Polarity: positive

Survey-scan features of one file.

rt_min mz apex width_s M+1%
7.15 221.017 9.4e4 18 -
7.15 576.133 8.5e4 7 -
7.15 608.198 8.3e4 10 -
7.15 600.158 7.6e4 12 -
7.15 213.160 5.9e4 66 -
7.15 163.111 5.7e4 15 -
7.15 367.134 5.1e4 13 -
7.15 443.060 4.8e4 12 -
7.15 183.061 4.5e4 24 -
7.17 117.068 4.1e5 19 -
7.17 418.076 3.9e5 15 16
7.17 669.215 3.3e5 10 28
7.17 157.097 3.3e5 24 -
7.17 373.171 2.1e5 9 -
7.17 593.147 1.6e5 9 -
7.17 630.215 1.4e5 10 -
7.17 495.115 1.2e5 10 -
7.17 524.142 1.1e5 9 -
7.17 417.079 1.1e5 19 -
7.17 610.117 9.6e4 9 -
7.17 238.128 9.6e4 9 -
7.17 610.177 9.3e4 27 -
7.17 668.218 8.4e4 9 -
7.17 233.046 7.8e4 19 -
7.17 354.202 7.5e4 36 -
7.17 310.163 7.3e4 6 -
7.17 159.186 7.0e4 27 -
7.17 639.204 6.5e4 10 -
7.17 350.088 6.3e4 7 -
7.17 460.087 6.0e4 13 -
7.17 421.077 5.4e4 9 -
7.20 461.070 5.0e5 15 24
7.20 560.165 4.7e5 9 14
7.20 686.227 4.7e5 9 -
7.20 536.142 4.5e5 10 23
7.20 130.050 4.2e5 10 -
7.20 571.163 3.7e5 9 -
7.20 283.132 2.7e5 19 -
7.20 578.176 2.6e5 9 -
7.20 515.152 2.6e5 10 24
7.20 426.104 2.1e5 9 -
7.20 517.172 2.1e5 9 -
7.20 346.054 1.9e5 7 -
7.20 172.060 1.4e5 10 -
7.20 692.241 1.4e5 7 -
7.20 542.154 1.4e5 15 -
7.20 539.155 1.3e5 16 -
7.20 535.145 1.2e5 9 -
7.20 491.152 1.2e5 13 -
7.20 460.073 1.2e5 13 -
7.20 570.182 1.1e5 9 -
7.20 481.114 1.1e5 19 -
7.20 420.094 9.4e4 15 -
7.20 562.181 8.2e4 15 -
7.20 76.357 7.4e4 6 -
7.20 342.062 4.8e4 6 -
7.20 462.361 4.7e4 16 -
7.22 655.199 5.1e5 9 29
7.22 378.083 4.9e5 13 15
7.22 493.149 4.8e5 9 31
7.22 187.108 4.4e5 10 -
7.22 190.107 3.5e5 22 -
7.22 405.113 3.3e5 12 13
7.22 510.161 3.1e5 10 -
7.22 344.144 3.0e5 9 -
7.22 168.069 3.0e5 94 -
7.22 191.102 2.5e5 12 -
7.22 497.142 2.3e5 10 -
7.22 258.108 2.1e5 9 -
7.22 440.139 2.0e5 12 -
7.22 360.072 1.9e5 12 -
7.22 465.152 1.8e5 9 -
7.22 116.077 1.7e5 15 -
7.22 395.110 1.6e5 9 -
7.22 492.151 1.6e5 9 -
7.22 193.083 1.6e5 12 -
7.22 184.072 1.6e5 9 -
7.22 512.141 1.6e5 10 -
7.22 377.087 1.5e5 9 -
7.22 654.203 1.5e5 9 -
7.22 562.118 1.4e5 12 -
7.22 412.124 1.4e5 12 -
7.22 194.048 1.3e5 24 -
7.22 157.061 1.2e5 12 -
7.22 521.095 1.2e5 9 -
7.22 559.168 1.1e5 7 -
7.22 310.175 1.1e5 16 -
7.22 434.129 9.3e4 16 -
7.22 468.152 9.0e4 12 -
7.22 332.078 8.9e4 10 -
7.22 538.121 8.8e4 9 -
7.22 617.220 8.4e4 7 -
7.22 589.189 8.2e4 7 -
7.22 552.172 8.1e4 7 -
7.22 184.060 7.9e4 33 -
7.22 247.140 7.7e4 6 -
7.22 498.162 7.7e4 6 -
7.22 580.192 6.9e4 15 -
7.22 363.139 6.3e4 18 -
7.22 410.129 5.6e4 6 -
